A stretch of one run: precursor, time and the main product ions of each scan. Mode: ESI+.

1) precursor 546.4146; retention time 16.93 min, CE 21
73.0991 : 465
80.0857 : 469
80.8719 : 457
85.1044 : 562
156.1386 : 999
227.8187 : 506
260.7691 : 485
396.2740 : 486

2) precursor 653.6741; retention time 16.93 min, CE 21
71.9354 : 207
88.1121 : 999
88.8999 : 180
127.0009 : 172
281.0784 : 186
296.0640 : 207
308.8269 : 215
323.1769 : 208
464.5494 : 204
494.9037 : 185
537.2653 : 178
645.0103 : 199
653.6729 : 487

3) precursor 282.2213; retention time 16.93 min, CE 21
72.0478 : 33
94.1186 : 44
130.0381 : 40
282.2216 : 999

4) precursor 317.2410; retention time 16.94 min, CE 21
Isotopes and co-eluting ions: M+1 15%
102.1277 : 999
204.8807 : 74
219.1584 : 76

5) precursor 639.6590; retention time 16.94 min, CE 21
102.1277 : 999
103.1312 : 201
121.9218 : 118
136.1438 : 120
187.1704 : 100
312.2655 : 135
521.7444 : 111
538.5396 : 209
619.6145 : 114
639.6600 : 261

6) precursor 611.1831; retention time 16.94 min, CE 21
74.0965 : 289
237.9013 : 133
355.0696 : 262
356.0721 : 388
443.7193 : 135
449.0923 : 123
455.3918 : 119
537.5356 : 235
611.1858 : 999

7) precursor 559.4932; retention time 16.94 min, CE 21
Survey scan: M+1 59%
123.8723 : 352
458.8189 : 405
475.3958 : 543
489.4166 : 383
517.4474 : 999

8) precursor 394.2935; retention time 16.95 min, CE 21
65.0202 : 374
78.8838 : 292
149.0233 : 451
150.0265 : 704
151.0277 : 362
160.9107 : 351
167.8288 : 295
209.1176 : 999
394.2985 : 400

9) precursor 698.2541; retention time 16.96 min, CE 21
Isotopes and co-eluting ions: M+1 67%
126.9819 : 203
189.0680 : 199
221.0843 : 304
239.0950 : 284
295.1033 : 415
299.0603 : 205
311.7626 : 211
553.1443 : 219
698.2501 : 999

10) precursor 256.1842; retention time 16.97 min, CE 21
88.0757 : 7
125.1075 : 5
194.0094 : 48
256.1841 : 999

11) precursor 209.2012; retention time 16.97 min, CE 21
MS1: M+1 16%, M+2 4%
149.0233 : 44
167.0339 : 6
209.2011 : 999

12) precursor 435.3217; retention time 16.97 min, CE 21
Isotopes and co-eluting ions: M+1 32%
128.8354 : 185
148.0280 : 198
203.0855 : 999
213.7516 : 218
243.9454 : 200
263.0981 : 181
387.6731 : 209
435.3276 : 942

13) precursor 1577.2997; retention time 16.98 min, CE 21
157.3800 : 881
178.2450 : 860
180.7307 : 958
196.6647 : 939
203.5150 : 901
244.6359 : 935
270.1202 : 999
301.6351 : 807
305.9477 : 864
327.0413 : 823
780.7423 : 894
1042.2430 : 920

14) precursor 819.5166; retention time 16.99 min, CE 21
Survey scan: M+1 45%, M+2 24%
132.0276 : 481
156.1745 : 999
183.8396 : 481
220.2747 : 464
305.1014 : 498
442.9850 : 510
512.8223 : 499
533.5829 : 504
566.0403 : 492
629.9535 : 552

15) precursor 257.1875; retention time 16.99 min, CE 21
195.0131 : 19
196.0061 : 16
210.2151 : 8
251.1561 : 9
257.1877 : 999

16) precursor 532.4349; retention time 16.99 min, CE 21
142.1226 : 999
142.1598 : 221
169.1888 : 198
296.2600 : 200
299.0696 : 201
391.7104 : 207

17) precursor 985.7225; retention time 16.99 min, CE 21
259.2808 : 892
578.2491 : 924
621.6182 : 899
826.7637 : 912
845.0455 : 999

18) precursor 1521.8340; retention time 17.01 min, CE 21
262.6912 : 809
271.1707 : 863
360.5012 : 854
407.2369 : 895
528.8957 : 934
535.7527 : 999
824.3432 : 911

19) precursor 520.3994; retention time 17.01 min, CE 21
82.0059 : 947
102.1278 : 941
128.1543 : 809
292.8647 : 999
329.9861 : 917
342.1968 : 945
436.0057 : 922
499.4694 : 963

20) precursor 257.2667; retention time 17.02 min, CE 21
62.9083 : 9
125.0393 : 8
195.0136 : 20
257.2669 : 999

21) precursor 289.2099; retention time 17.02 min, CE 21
54.0555 : 113
88.1121 : 999
128.0464 : 117
129.9069 : 118
135.1139 : 132
175.9627 : 131
181.0598 : 115
250.0014 : 119
284.0966 : 146

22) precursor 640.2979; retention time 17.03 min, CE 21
74.9499 : 147
97.9295 : 148
102.1276 : 999
108.1324 : 142
153.8109 : 181
161.1272 : 165
293.6970 : 168
344.7364 : 200
351.8407 : 155
404.2832 : 156
457.2054 : 154
538.5342 : 203

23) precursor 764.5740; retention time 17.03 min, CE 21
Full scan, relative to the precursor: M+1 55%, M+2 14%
102.1276 : 999
764.5739 : 356

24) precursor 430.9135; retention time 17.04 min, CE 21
52.0153 : 35
59.9850 : 42
60.0809 : 177
64.9775 : 115
70.9482 : 40
98.9841 : 54
110.0759 : 48
124.8278 : 34
155.9137 : 38
158.9641 : 999
291.2761 : 40
312.2426 : 37
325.9613 : 43
361.0258 : 81
430.9126 : 153

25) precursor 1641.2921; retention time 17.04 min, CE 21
169.3147 : 556
179.6290 : 654
202.0666 : 999
230.9435 : 669
268.8494 : 627
485.9348 : 640
974.0786 : 703
980.9000 : 644
1112.6405 : 673

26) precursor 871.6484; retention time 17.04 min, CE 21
123.1054 : 111
202.0897 : 131
209.2013 : 999
210.2044 : 102
241.9724 : 100
268.8305 : 101
513.2936 : 103
631.5548 : 107
775.6043 : 107
785.6234 : 108

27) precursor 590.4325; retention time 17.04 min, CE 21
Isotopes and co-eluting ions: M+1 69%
74.0397 : 137
102.1277 : 999
133.8926 : 131
148.9907 : 131
266.9283 : 128
286.0152 : 141
485.4809 : 138
590.4307 : 263

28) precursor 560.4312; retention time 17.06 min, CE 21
59.9690 : 511
96.1346 : 491
170.1537 : 999
280.8525 : 595
378.7618 : 578

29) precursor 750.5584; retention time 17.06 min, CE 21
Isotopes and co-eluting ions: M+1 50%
88.1120 : 999
750.5583 : 563

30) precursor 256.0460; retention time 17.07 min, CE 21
125.1074 : 82
194.0093 : 592
256.0462 : 999

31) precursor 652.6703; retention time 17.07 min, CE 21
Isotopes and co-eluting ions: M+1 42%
72.0057 : 65
88.1120 : 999
177.9428 : 62
267.2982 : 70
299.9063 : 59
565.5688 : 126
652.6707 : 268

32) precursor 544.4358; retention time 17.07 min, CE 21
91.7384 : 485
227.0833 : 999
239.6212 : 583
308.4031 : 639
498.1437 : 490

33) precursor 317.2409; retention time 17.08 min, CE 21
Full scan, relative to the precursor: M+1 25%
62.9773 : 103
102.1277 : 999
197.8553 : 107
205.0284 : 97
236.9626 : 87

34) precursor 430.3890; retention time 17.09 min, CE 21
56.9970 : 42
60.0808 : 177
64.9774 : 160
84.0039 : 42
86.9315 : 41
98.9841 : 61
116.8923 : 62
140.0869 : 42
158.9640 : 999
204.7873 : 45
430.3882 : 78

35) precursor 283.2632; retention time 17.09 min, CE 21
50.9576 : 58
75.9415 : 72
85.9890 : 65
89.0599 : 72
168.1133 : 63
283.2631 : 999

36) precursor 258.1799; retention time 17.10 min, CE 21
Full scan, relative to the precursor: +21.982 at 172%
155.1432 : 33
190.1434 : 36
196.0052 : 92
252.1796 : 30
258.1785 : 999

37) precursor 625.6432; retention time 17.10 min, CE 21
80.9423 : 155
88.1121 : 999
89.1155 : 208
236.2868 : 156
243.1759 : 173
261.7680 : 151
421.8215 : 167
506.5515 : 154
513.2560 : 421
566.5714 : 248
569.3182 : 208
625.6378 : 739

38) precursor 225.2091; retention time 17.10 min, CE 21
88.1121 : 259
91.0456 : 71
100.1119 : 848
102.1277 : 999

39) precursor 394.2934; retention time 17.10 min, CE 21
80.9685 : 324
103.0575 : 368
149.0234 : 573
150.0264 : 579
195.1223 : 380
206.8666 : 394
209.1171 : 999
394.2985 : 497

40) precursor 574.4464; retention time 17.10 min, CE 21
105.9182 : 948
151.8220 : 999
167.1623 : 841
183.9481 : 989
299.1411 : 973

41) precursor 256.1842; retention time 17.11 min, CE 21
125.1072 : 7
194.0091 : 48
256.1839 : 999

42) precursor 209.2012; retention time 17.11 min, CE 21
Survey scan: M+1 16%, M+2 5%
149.0233 : 43
167.0339 : 7
209.2011 : 999

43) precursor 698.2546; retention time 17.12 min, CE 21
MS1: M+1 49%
102.1273 : 212
161.0350 : 218
221.0842 : 216
239.0954 : 391
278.1719 : 215
369.1214 : 299
559.9325 : 227
660.3025 : 224
698.2515 : 999

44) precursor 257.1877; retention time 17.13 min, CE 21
81.0259 : 9
177.1346 : 9
195.0125 : 27
196.0056 : 11
257.1875 : 999

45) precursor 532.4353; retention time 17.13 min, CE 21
89.9500 : 189
98.1149 : 170
142.1226 : 999
156.0844 : 141
364.0518 : 190
461.7671 : 172

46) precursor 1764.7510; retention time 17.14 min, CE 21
166.3977 : 767
168.2708 : 808
174.9929 : 934
223.5589 : 792
447.4647 : 876
508.3214 : 814
638.6386 : 964
814.0793 : 838
815.4362 : 841
1092.4396 : 930
1225.7931 : 942
1430.0906 : 999
1639.7891 : 968

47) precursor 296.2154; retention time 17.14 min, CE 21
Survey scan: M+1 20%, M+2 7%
125.1073 : 211
207.1855 : 440
296.2155 : 999

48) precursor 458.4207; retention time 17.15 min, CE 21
61.9218 : 437
88.1121 : 999
116.0027 : 547
205.9159 : 389
373.2318 : 472

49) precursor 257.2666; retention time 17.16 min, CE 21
66.0242 : 8
194.0086 : 10
195.0128 : 19
257.2668 : 999

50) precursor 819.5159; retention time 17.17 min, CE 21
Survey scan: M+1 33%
86.0947 : 484
91.8842 : 480
156.1746 : 999
184.0107 : 648
232.2578 : 471
249.1921 : 619
296.8035 : 554
499.6554 : 537
722.5463 : 557

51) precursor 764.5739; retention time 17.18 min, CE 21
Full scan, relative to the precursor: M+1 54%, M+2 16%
102.1277 : 999
764.5739 : 373

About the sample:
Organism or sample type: Homo sapiens; human cytomegalovirus
MS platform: Thermo Orbitrap Exploris 240
Material: cultured primary fibroblast cells
Dose: 100 ug/mL
Strain: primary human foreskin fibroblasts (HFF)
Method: positive mode, reversed phase C18
Time: 72 hours post infection
Treatment: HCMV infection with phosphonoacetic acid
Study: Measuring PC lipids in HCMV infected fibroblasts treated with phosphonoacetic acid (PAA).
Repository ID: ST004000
